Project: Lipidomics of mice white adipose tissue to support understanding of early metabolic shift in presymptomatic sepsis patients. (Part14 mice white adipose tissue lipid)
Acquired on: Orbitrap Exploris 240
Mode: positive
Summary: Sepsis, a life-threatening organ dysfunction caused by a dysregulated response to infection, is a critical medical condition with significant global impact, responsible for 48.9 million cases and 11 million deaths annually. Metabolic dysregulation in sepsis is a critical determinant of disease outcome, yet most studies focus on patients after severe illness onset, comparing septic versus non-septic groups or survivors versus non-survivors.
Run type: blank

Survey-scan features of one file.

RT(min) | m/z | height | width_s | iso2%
16.06 | 1378.388 | 1.1e5 | 3 | 84
16.06 | 772.567 | 1.1e5 | 9 | -
16.06 | 710.520 | 8.3e4 | 13 | -
16.06 | 1013.749 | 7.2e4 | 53 | -
16.06 | 875.986 | 6.3e4 | 5 | -
16.06 | 637.471 | 5.6e4 | 4 | -
16.07 | 956.210 | 9.9e4 | 35 | -
16.07 | 701.860 | 8.4e4 | 11 | -
16.07 | 722.738 | 7.9e4 | 5 | -
16.07 | 695.522 | 6.8e4 | 9 | -
16.07 | 1377.385 | 6.7e4 | 3 | -
16.07 | 965.713 | 6.6e4 | 16 | -
16.07 | 847.618 | 6.4e4 | 13 | -
16.07 | 477.302 | 5.9e4 | 13 | -
16.07 | 818.277 | 5.1e4 | 5 | -
16.07 | 797.742 | 5.0e4 | 5 | -
16.08 | 810.755 | 1.3e5 | 14 | -
16.08 | 674.503 | 5.6e4 | 4 | -
16.08 | 350.893 | 5.4e4 | 11 | -
16.09 | 789.637 | 1.3e5 | 7 | -
16.09 | 773.657 | 1.2e5 | 3 | -
16.09 | 774.666 | 1.1e5 | 4 | -
16.09 | 834.617 | 8.1e4 | 7 | -
16.09 | 983.713 | 5.8e4 | 5 | -
16.09 | 485.388 | 5.3e4 | 21 | -
16.10 | 920.913 | 1.0e5 | 5 | -
16.11 | 744.652 | 9.3e4 | 16 | -
16.11 | 847.823 | 7.8e4 | 4 | -
16.11 | 927.687 | 5.5e4 | 11 | -
16.11 | 663.166 | 5.4e4 | 20 | -
16.11 | 757.649 | 5.1e4 | 8 | -
16.12 | 794.722 | 1.5e5 | 9 | -
16.12 | 950.873 | 7.2e4 | 6 | -
16.12 | 815.652 | 6.1e4 | 7 | -
16.12 | 840.627 | 6.0e4 | 6 | -
16.13 | 799.678 | 9.1e4 | 7 | -
16.13 | 894.809 | 8.7e4 | 5 | -
16.13 | 721.206 | 7.6e4 | 9 | -
16.13 | 822.749 | 5.5e4 | 7 | -
16.14 | 818.594 | 8.5e4 | 22 | -
16.14 | 850.784 | 8.2e4 | 13 | -
16.14 | 261.131 | 7.0e4 | 151 | -
16.14 | 1063.792 | 4.8e4 | 7 | -
16.16 | 1065.801 | 6.4e4 | 3 | -
16.16 | 624.138 | 5.0e4 | 5 | -
16.16 | 719.537 | 4.9e4 | 9 | -
16.17 | 439.382 | 5.1e4 | 6 | -
16.18 | 780.572 | 7.5e4 | 7 | -
16.18 | 380.337 | 7.2e4 | 80 | -
16.18 | 862.784 | 6.8e4 | 4 | -
16.18 | 851.710 | 6.7e4 | 10 | -
16.18 | 806.593 | 5.0e4 | 6 | -
16.18 | 817.276 | 4.8e4 | 3 | -
16.19 | 872.771 | 2.1e5 | 6 | -
16.19 | 841.669 | 6.9e4 | 7 | -
16.19 | 760.552 | 6.5e4 | 8 | -
16.19 | 902.817 | 5.9e4 | 10 | -
16.20 | 820.738 | 1.9e5 | 10 | -
16.20 | 919.716 | 1.1e5 | 5 | -
16.20 | 825.695 | 1.1e5 | 9 | -
16.20 | 877.726 | 1.0e5 | 7 | -
16.20 | 928.833 | 9.0e4 | 5 | -
16.20 | 955.848 | 7.9e4 | 5 | -
16.20 | 893.702 | 7.6e4 | 5 | -
16.20 | 521.829 | 6.6e4 | 15 | -
16.20 | 569.433 | 6.3e4 | 14 | -
16.20 | 579.361 | 5.3e4 | 14 | -
16.20 | 775.689 | 5.0e4 | 4 | -
16.21 | 898.785 | 2.3e5 | 6 | 31
16.21 | 846.754 | 1.2e5 | 9 | -
16.21 | 904.744 | 1.0e5 | 5 | -
16.21 | 876.801 | 9.8e4 | 11 | -
16.21 | 372.244 | 6.3e4 | 22 | -
16.21 | 940.831 | 6.3e4 | 3 | -
16.21 | 529.332 | 4.9e4 | 11 | -
16.21 | 934.030 | 4.8e4 | 6 | -
16.21 | 865.530 | 4.8e4 | 11 | -
16.22 | 1291.408 | 6.8e4 | 3 | -
16.22 | 549.507 | 6.0e4 | 24 | -
16.22 | 848.626 | 5.6e4 | 7 | -
16.22 | 491.811 | 5.5e4 | 10 | -
16.23 | 787.678 | 2.2e5 | 9 | -
16.23 | 803.653 | 1.2e5 | 6 | -
16.23 | 736.754 | 1.2e5 | 6 | -
16.23 | 801.588 | 9.3e4 | 11 | -
16.23 | 1452.407 | 8.8e4 | 3 | 108
16.23 | 780.779 | 7.9e4 | 5 | -
16.23 | 469.296 | 7.0e4 | 10 | -
16.23 | 615.455 | 6.0e4 | 15 | -
16.23 | 369.429 | 5.7e4 | 24 | -
16.23 | 357.147 | 5.4e4 | 14 | -
16.23 | 691.506 | 5.0e4 | 9 | -
16.24 | 838.786 | 2.2e5 | 10 | -
16.24 | 809.742 | 9.2e4 | 10 | -
16.24 | 492.884 | 5.4e4 | 14 | -
16.25 | 704.779 | 6.4e4 | 7 | -
16.27 | 792.575 | 6.7e4 | 6 | -
16.27 | 413.266 | 6.0e4 | 14 | -
16.28 | 808.739 | 1.7e5 | 8 | -
16.28 | 864.800 | 8.8e4 | 8 | -
16.28 | 772.568 | 8.2e4 | 11 | -
16.28 | 1100.813 | 6.6e4 | 5 | -
16.28 | 815.597 | 6.0e4 | 7 | -
16.28 | 1072.295 | 5.8e4 | 11 | -
16.28 | 933.696 | 5.7e4 | 10 | -
16.30 | 217.105 | 1.6e5 | 143 | -
16.30 | 813.695 | 8.4e4 | 10 | -
16.30 | 993.744 | 5.6e4 | 6 | -
16.30 | 584.359 | 5.0e4 | 13 | -
16.31 | 758.664 | 8.8e4 | 15 | -
16.31 | 811.603 | 7.0e4 | 15 | -
16.31 | 701.860 | 7.0e4 | 9 | -
16.31 | 890.815 | 6.8e4 | 5 | -
16.31 | 241.204 | 5.6e4 | 5 | -
16.32 | 931.758 | 1.7e5 | 7 | -
16.33 | 948.735 | 7.1e4 | 7 | -
16.33 | 585.443 | 6.6e4 | 9 | -
16.34 | 982.865 | 1.6e5 | 8 | -
16.34 | 310.009 | 8.7e4 | 117 | -
16.36 | 424.363 | 2.1e5 | 205 | -
16.36 | 778.580 | 1.9e5 | 7 | -
16.36 | 757.556 | 1.9e5 | 3 | -
16.36 | 394.353 | 1.8e5 | 6 | -
16.36 | 571.460 | 1.6e5 | 5 | -
16.36 | 604.456 | 1.4e5 | 7 | -
16.36 | 832.504 | 1.3e5 | 6 | -
16.36 | 615.487 | 1.0e5 | 5 | -
16.36 | 760.226 | 9.9e4 | 15 | -
16.38 | 556.442 | 2.3e5 | 404 | -
16.38 | 817.276 | 1.8e5 | 5 | -
16.38 | 616.463 | 1.7e5 | 448 | -
16.38 | 733.546 | 1.7e5 | 7 | -
16.38 | 788.578 | 1.6e5 | 8 | -
16.38 | 672.411 | 1.3e5 | 90 | -
16.38 | 535.336 | 1.2e5 | 9 | -
16.39 | 752.562 | 2.2e5 | 6 | -
16.39 | 869.142 | 2.1e5 | 7 | -
16.39 | 878.816 | 2.0e5 | 8 | -
16.39 | 792.089 | 2.0e5 | 5 | -
16.39 | 658.510 | 2.0e5 | 12 | -
16.39 | 274.274 | 1.8e5 | 109 | -
16.39 | 810.601 | 1.7e5 | 7 | -
16.39 | 656.401 | 1.6e5 | 7 | -
16.39 | 765.575 | 1.5e5 | 6 | -
16.39 | 817.944 | 1.4e5 | 11 | -
16.39 | 662.832 | 1.4e5 | 7 | -
16.39 | 227.450 | 1.4e5 | 3 | -
16.39 | 777.581 | 1.3e5 | 3 | -
16.39 | 628.500 | 1.3e5 | 8 | -
16.39 | 227.176 | 1.3e5 | 5 | -
16.39 | 356.909 | 1.2e5 | 12 | -
16.39 | 522.205 | 1.1e5 | 7 | -
16.39 | 513.418 | 1.0e5 | 7 | -
16.39 | 851.779 | 9.6e4 | 9 | -
16.39 | 212.143 | 8.1e4 | 7 | -
16.40 | 892.713 | 2.3e5 | 3 | -
16.40 | 781.580 | 2.3e5 | 7 | -
16.40 | 753.562 | 2.0e5 | 6 | -
16.40 | 843.814 | 2.0e5 | 3 | -
16.40 | 528.411 | 2.0e5 | 443 | -
16.40 | 514.395 | 1.9e5 | 11 | -
16.40 | 694.521 | 1.3e5 | 14 | -
16.40 | 379.014 | 1.1e5 | 7 | -
16.40 | 636.480 | 9.4e4 | 15 | -
16.41 | 614.484 | 2.3e5 | 337 | -
16.41 | 817.668 | 2.1e5 | 7 | -
16.41 | 558.422 | 1.7e5 | 92 | -
16.41 | 527.435 | 1.2e5 | 9 | -
16.41 | 499.314 | 1.2e5 | 13 | -
16.42 | 745.549 | 1.7e5 | 7 | -
16.42 | 681.845 | 1.6e5 | 7 | -
16.42 | 406.121 | 1.1e5 | 22 | -
16.43 | 827.710 | 1.7e5 | 7 | -
16.43 | 711.398 | 5.6e4 | 9 | -
16.44 | 761.467 | 1.1e5 | 51 | -
16.44 | 890.816 | 9.8e4 | 6 | -
16.44 | 835.617 | 9.7e4 | 11 | -
16.44 | 513.322 | 7.9e4 | 89 | -
16.44 | 843.683 | 7.2e4 | 3 | -
16.44 | 571.429 | 6.2e4 | 26 | -
16.44 | 466.374 | 4.9e4 | 8 | -
16.44 | 218.920 | 4.8e4 | 14 | -
16.45 | 904.832 | 2.0e5 | 6 | -
16.45 | 916.833 | 1.2e5 | 5 | -
16.45 | 869.700 | 1.1e5 | 6 | -
16.45 | 774.902 | 6.0e4 | 3 | -
16.45 | 701.861 | 5.9e4 | 5 | -
16.46 | 905.757 | 2.1e5 | 5 | -
16.46 | 895.715 | 2.0e5 | 5 | -
16.46 | 921.732 | 1.3e5 | 5 | -
16.46 | 1090.739 | 5.6e4 | 7 | -
16.47 | 956.865 | 1.7e5 | 5 | -
16.47 | 942.847 | 1.0e5 | 3 | -
16.47 | 643.151 | 7.9e4 | 20 | -
16.47 | 554.427 | 6.8e4 | 26 | -
16.47 | 656.495 | 5.9e4 | 5 | -
16.47 | 529.414 | 5.3e4 | 10 | -
16.47 | 624.236 | 5.3e4 | 4 | -
16.47 | 403.353 | 5.1e4 | 3 | -
16.48 | 623.804 | 7.0e4 | 34 | -
16.48 | 430.914 | 6.0e4 | 26 | -
16.48 | 817.717 | 5.5e4 | 7 | -
16.48 | 876.637 | 5.1e4 | 6 | -
16.50 | 615.488 | 7.3e4 | 22 | -
16.50 | 652.412 | 6.1e4 | 15 | -
16.50 | 870.703 | 5.7e4 | 4 | -
16.50 | 775.066 | 5.4e4 | 6 | -
16.50 | 201.008 | 5.3e4 | 15 | -
16.50 | 300.202 | 5.2e4 | 24 | -
16.50 | 350.892 | 4.9e4 | 13 | -
16.51 | 304.896 | 8.1e4 | 70 | -
16.51 | 933.693 | 6.7e4 | 17 | -
16.51 | 345.898 | 6.4e4 | 24 | -
16.51 | 477.302 | 6.1e4 | 14 | -
16.51 | 480.426 | 5.8e4 | 24 | -
16.51 | 593.442 | 5.6e4 | 5 | -
16.51 | 718.534 | 5.0e4 | 7 | -
16.52 | 764.785 | 7.0e4 | 9 | -
16.52 | 439.382 | 5.7e4 | 26 | -
16.52 | 820.601 | 4.8e4 | 6 | -
16.52 | 551.345 | 4.8e4 | 14 | -
16.52 | 723.582 | 4.7e4 | 13 | -
16.53 | 795.583 | 6.7e4 | 5 | -
16.53 | 818.593 | 6.3e4 | 5 | -
16.53 | 794.582 | 4.8e4 | 7 | -
16.54 | 757.556 | 7.6e4 | 3 | -
16.54 | 579.361 | 6.5e4 | 11 | -
16.54 | 674.504 | 5.9e4 | 11 | -
16.54 | 893.838 | 5.7e4 | 6 | -
16.54 | 497.424 | 5.7e4 | 14 | -
16.54 | 760.550 | 5.4e4 | 7 | -
16.54 | 628.464 | 5.0e4 | 8 | -
16.55 | 840.626 | 8.4e4 | 12 | -
16.55 | 965.715 | 6.0e4 | 14 | -
16.55 | 832.608 | 5.4e4 | 11 | -
16.55 | 425.364 | 5.2e4 | 8 | -
16.56 | 831.684 | 1.5e5 | 8 | -
16.56 | 841.727 | 8.8e4 | 7 | -
16.56 | 801.586 | 7.5e4 | 7 | -
16.56 | 604.790 | 5.1e4 | 7 | -
16.57 | 369.428 | 6.1e4 | 11 | -
16.58 | 821.603 | 6.5e4 | 12 | -
16.58 | 825.605 | 6.3e4 | 5 | -
16.58 | 241.204 | 4.9e4 | 18 | -
16.59 | 862.785 | 9.6e4 | 8 | -
16.59 | 772.569 | 8.0e4 | 12 | -
16.61 | 954.833 | 1.4e5 | 8 | -
16.61 | 959.789 | 9.5e4 | 5 | -
16.62 | 1010.897 | 7.3e4 | 5 | -
16.62 | 975.763 | 5.5e4 | 6 | -
16.62 | 993.743 | 4.9e4 | 6 | -
16.63 | 735.537 | 5.8e4 | 10 | -
16.63 | 749.548 | 5.2e4 | 15 | -
16.63 | 569.433 | 5.1e4 | 19 | -
16.64 | 788.576 | 5.4e4 | 11 | -
16.64 | 855.971 | 5.1e4 | 4 | -
16.64 | 849.629 | 4.8e4 | 6 | -
16.65 | 710.519 | 6.0e4 | 11 | -
16.66 | 895.334 | 5.6e4 | 21 | -
16.67 | 981.597 | 6.0e4 | 21 | -
16.67 | 498.452 | 5.6e4 | 14 | -
16.67 | 898.665 | 5.6e4 | 13 | -
16.67 | 595.372 | 5.1e4 | 6 | -
16.67 | 335.125 | 4.7e4 | 9 | -
16.68 | 796.582 | 7.5e4 | 14 | -
16.68 | 1072.294 | 6.3e4 | 18 | -
16.68 | 983.714 | 5.1e4 | 7 | -
16.69 | 753.560 | 6.5e4 | 8 | -
16.69 | 488.302 | 5.5e4 | 11 | -
16.69 | 920.558 | 5.3e4 | 25 | -
16.69 | 786.577 | 5.1e4 | 7 | -
16.69 | 789.483 | 5.0e4 | 11 | -
16.70 | 926.687 | 9.8e4 | 7 | -
16.70 | 335.279 | 9.0e4 | 276 | -
16.70 | 788.681 | 6.2e4 | 9 | -
16.70 | 769.898 | 5.5e4 | 5 | -
16.70 | 991.735 | 5.3e4 | 5 | -
16.72 | 897.730 | 1.9e5 | 5 | -
16.72 | 871.715 | 1.7e5 | 5 | -
16.72 | 892.833 | 1.6e5 | 5 | -
16.72 | 923.746 | 1.5e5 | 5 | -
16.72 | 944.865 | 1.1e5 | 4 | -
16.72 | 759.672 | 9.3e4 | 10 | -
16.72 | 791.589 | 8.5e4 | 25 | -
16.72 | 818.596 | 7.0e4 | 11 | -
16.72 | 865.799 | 6.9e4 | 3 | -
16.72 | 784.574 | 5.9e4 | 9 | -
16.72 | 794.082 | 5.8e4 | 6 | -
16.72 | 251.185 | 4.9e4 | 18 | -
16.73 | 918.849 | 1.7e5 | 5 | -
16.73 | 930.849 | 9.0e4 | 4 | -
16.73 | 875.986 | 8.6e4 | 11 | -
16.73 | 718.530 | 6.4e4 | 8 | -
16.73 | 914.347 | 6.0e4 | 22 | -
16.73 | 601.472 | 5.9e4 | 21 | -
16.73 | 820.601 | 5.9e4 | 15 | -
16.73 | 604.791 | 5.7e4 | 8 | -
16.73 | 474.381 | 4.9e4 | 11 | -
16.74 | 760.550 | 6.9e4 | 18 | -
16.74 | 494.441 | 6.0e4 | 26 | -
16.74 | 798.922 | 5.6e4 | 5 | -
16.74 | 732.447 | 4.7e4 | 22 | -
16.76 | 955.707 | 7.1e4 | 17 | -
16.76 | 273.167 | 6.8e4 | 26 | -
16.76 | 953.042 | 6.7e4 | 9 | -
16.76 | 1043.773 | 6.5e4 | 8 | -
16.76 | 691.506 | 6.4e4 | 5 | -
16.76 | 1100.812 | 5.0e4 | 7 | -
16.76 | 508.457 | 4.9e4 | 5 | -
16.76 | 702.633 | 4.8e4 | 13 | -
16.77 | 1287.860 | 6.9e4 | 3 | -
16.77 | 779.248 | 6.8e4 | 9 | -
16.77 | 1013.750 | 6.3e4 | 16 | -
16.77 | 309.227 | 6.2e4 | 24 | -
16.77 | 793.577 | 5.9e4 | 5 | -
16.77 | 673.494 | 5.6e4 | 11 | -
16.77 | 734.527 | 5.0e4 | 9 | -
16.78 | 758.223 | 1.2e5 | 16 | -
16.78 | 895.000 | 6.0e4 | 16 | -
16.78 | 379.014 | 5.4e4 | 5 | -
16.78 | 656.494 | 4.7e4 | 5 | -
16.79 | 662.498 | 8.0e4 | 28 | -
16.79 | 875.652 | 7.1e4 | 5 | -
16.79 | 832.606 | 5.3e4 | 5 | -
16.80 | 859.716 | 9.3e4 | 6 | -
16.82 | 806.595 | 9.0e4 | 11 | -
16.82 | 833.606 | 5.8e4 | 5 | -
16.84 | 843.742 | 2.1e5 | 8 | -
16.84 | 301.141 | 8.4e4 | 126 | -
16.84 | 595.372 | 5.3e4 | 17 | -
16.85 | 424.897 | 7.8e4 | 63 | -
16.85 | 818.275 | 7.1e4 | 27 | -
16.85 | 840.623 | 6.3e4 | 7 | -
16.85 | 628.464 | 5.3e4 | 13 | -
16.86 | 864.801 | 2.1e5 | 4 | -
16.86 | 278.893 | 1.4e5 | 286 | -
16.86 | 396.332 | 1.4e5 | 115 | -
16.86 | 920.863 | 1.0e5 | 6 | -
16.86 | 788.681 | 9.4e4 | 9 | -
16.86 | 279.159 | 7.0e4 | 13 | -
16.86 | 743.679 | 6.9e4 | 18 | -
16.86 | 687.507 | 6.8e4 | 30 | -
16.86 | 534.283 | 6.5e4 | 223 | -
16.86 | 447.346 | 6.5e4 | 61 | -
16.86 | 848.628 | 6.2e4 | 30 | -
16.86 | 551.345 | 6.2e4 | 14 | -
16.87 | 565.567 | 1.4e5 | 6 | -
16.87 | 788.479 | 1.2e5 | 128 | -
16.87 | 733.547 | 1.1e5 | 8 | -
16.87 | 983.714 | 1.0e5 | 5 | -
16.87 | 805.493 | 1.0e5 | 276 | -
16.87 | 1043.274 | 9.7e4 | 22 | -
16.87 | 584.358 | 9.5e4 | 7 | -
16.87 | 763.563 | 9.4e4 | 6 | -
16.87 | 350.254 | 9.3e4 | 13 | -
16.87 | 205.086 | 8.2e4 | 7 | -
16.87 | 631.393 | 6.8e4 | 36 | -
16.87 | 779.582 | 6.0e4 | 5 | -
16.87 | 498.452 | 5.8e4 | 55 | -
16.87 | 611.185 | 4.9e4 | 14 | -
16.88 | 484.384 | 2.0e5 | 459 | -
16.88 | 338.342 | 1.9e5 | 8 | -
16.88 | 638.656 | 1.7e5 | 46 | -
16.88 | 717.725 | 1.6e5 | 4 | -
16.88 | 203.081 | 1.5e5 | 6 | -
16.88 | 731.741 | 1.4e5 | 5 | -
16.88 | 1062.781 | 1.3e5 | 7 | -
16.88 | 521.328 | 1.2e5 | 30 | -
16.88 | 914.678 | 1.1e5 | 13 | -
16.88 | 952.578 | 1.1e5 | 277 | -
16.88 | 876.532 | 1.1e5 | 16 | -
16.88 | 1040.632 | 1.1e5 | 16 | -
16.88 | 1034.678 | 1.0e5 | 40 | -
16.88 | 453.343 | 9.1e4 | 9 | -
16.88 | 933.693 | 8.8e4 | 4 | -
16.88 | 749.548 | 8.8e4 | 10 | -
16.88 | 985.231 | 8.3e4 | 27 | -
16.88 | 745.216 | 8.1e4 | 7 | -
16.88 | 612.375 | 8.0e4 | 62 | -
16.88 | 497.424 | 7.7e4 | 28 | -
16.88 | 333.300 | 7.7e4 | 27 | -
16.88 | 864.631 | 7.7e4 | 6 | -
16.88 | 488.301 | 7.6e4 | 17 | -
16.88 | 673.414 | 7.5e4 | 41 | -
16.88 | 554.176 | 7.2e4 | 142 | -
16.88 | 406.389 | 6.5e4 | 32 | -
16.88 | 475.415 | 6.4e4 | 5 | -
16.88 | 679.628 | 6.3e4 | 3 | -
16.88 | 488.395 | 6.1e4 | 5 | -
16.88 | 372.184 | 6.0e4 | 7 | -
16.88 | 1068.646 | 5.8e4 | 16 | -
16.88 | 520.436 | 5.7e4 | 9 | -
16.88 | 291.253 | 5.6e4 | 12 | -
16.88 | 388.378 | 5.4e4 | 4 | -
16.88 | 1021.701 | 5.1e4 | 10 | -
16.89 | 703.709 | 1.9e5 | 5 | -
16.89 | 600.468 | 1.9e5 | 49 | -
16.89 | 540.447 | 1.8e5 | 378 | -
16.89 | 331.248 | 1.7e5 | 26 | -
16.89 | 716.437 | 1.7e5 | 457 | -
